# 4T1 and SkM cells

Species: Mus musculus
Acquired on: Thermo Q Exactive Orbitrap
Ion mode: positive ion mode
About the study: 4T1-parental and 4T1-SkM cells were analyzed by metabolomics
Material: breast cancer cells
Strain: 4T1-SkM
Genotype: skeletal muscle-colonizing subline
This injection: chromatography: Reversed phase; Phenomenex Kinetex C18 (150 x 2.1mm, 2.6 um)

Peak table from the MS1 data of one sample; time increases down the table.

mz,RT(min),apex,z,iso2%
103.050,0.95,1.5e5,-,-
247.128,0.95,1.5e5,-,-
131.082,0.95,8.4e4,-,-
300.155,0.95,5.0e4,-,-
118.050,0.95,3.5e4,-,-
327.166,0.95,3.5e4,-,-
102.013,0.95,3.4e4,-,-
235.169,0.95,2.1e4,-,-
223.165,0.96,2.6e5,-,-
160.097,0.96,2.2e5,-,-
198.007,0.96,1.4e5,-,-
129.026,0.96,6.3e4,-,-
149.558,0.96,5.7e4,-,-
104.532,0.96,2.8e4,-,-
172.133,0.96,2.0e4,-,-
175.108,0.97,6.9e4,-,-
181.122,0.97,3.2e4,-,-
106.029,0.97,2.3e4,-,-
193.028,0.97,2.0e4,-,-
227.164,0.97,2.0e4,-,-
97.065,0.97,1.8e4,-,-
110.522,0.97,1.8e5,-,-
194.631,0.97,1.0e5,-,-
99.014,0.97,9.2e4,-,-
69.070,0.97,6.3e4,-,-
168.990,0.97,5.4e4,-,-
158.981,0.97,4.7e4,-,-
73.028,0.97,3.9e4,-,-
82.065,0.97,3.2e4,-,-
450.018,0.97,2.9e4,-,-
139.112,0.97,2.8e4,-,-
170.961,0.97,2.3e4,-,-
153.033,0.97,2.3e4,-,-
129.102,0.97,2.0e4,-,-
117.055,0.97,1.9e4,-,-
83.038,0.97,1.8e4,-,-
237.090,0.98,4.2e5,-,-
129.054,0.98,1.9e4,-,-
200.991,0.98,1.8e4,-,-
91.505,0.98,1.6e4,-,-
264.101,0.99,1.1e5,-,-
191.110,0.99,7.7e4,-,-
268.158,0.99,4.0e4,-,-
283.163,0.99,1.3e5,-,-
288.203,0.99,1.1e5,-,-
216.644,0.99,8.4e4,-,-
121.602,0.99,6.9e4,-,-
189.112,0.99,6.5e4,-,-
194.118,0.99,3.1e4,-,-
253.118,1.00,3.2e5,-,-
94.065,1.00,4.6e4,-,-
220.934,1.00,4.5e4,-,-
245.945,1.00,3.0e4,-,-
207.080,1.01,2.3e5,-,-
311.674,1.01,2.2e5,-,-
72.937,1.01,2.1e4,-,-
150.979,1.01,1.8e4,-,-
128.042,1.01,1.8e4,-,-
200.007,1.01,1.8e4,-,-
261.144,1.02,1.3e5,-,-
228.084,1.02,1.2e5,-,-
188.092,1.02,1.1e5,-,-
252.144,1.02,1.1e5,-,-
278.117,1.02,8.3e4,-,-
266.160,1.02,4.4e4,-,-
126.055,1.02,4.1e4,-,-
214.003,1.02,3.0e4,-,-
158.013,1.02,2.6e4,-,-
241.179,1.02,2.2e4,-,-
103.532,1.02,2.2e4,-,-
383.161,1.02,4.3e5,2,-
328.150,1.02,1.7e5,-,-
133.099,1.02,1.5e5,-,-
257.080,1.02,1.5e5,-,-
278.160,1.02,1.2e5,-,-
176.066,1.02,1.1e5,-,-
323.069,1.02,9.7e4,-,-
216.054,1.02,8.4e4,-,-
274.126,1.02,8.2e4,-,-
206.102,1.02,7.4e4,-,-
138.995,1.02,6.0e4,-,-
154.084,1.02,5.9e4,-,-
270.144,1.02,5.1e4,-,-
204.087,1.02,4.5e4,-,-
146.980,1.02,3.2e4,-,-
156.102,1.02,2.9e4,-,-
261.491,1.02,2.7e4,-,-
127.087,1.02,2.6e4,-,-
129.055,1.02,2.6e4,-,-
157.974,1.02,2.2e4,-,-
113.023,1.02,2.1e4,-,-
97.065,1.02,1.7e4,-,-
74.060,1.03,3.5e5,-,-
285.168,1.03,3.2e5,2,-
181.026,1.03,1.6e5,-,-
226.084,1.03,1.4e5,-,-
223.639,1.03,8.3e4,-,-
198.052,1.03,6.3e4,-,-
202.119,1.03,6.3e4,-,-
299.511,1.03,5.4e4,-,-
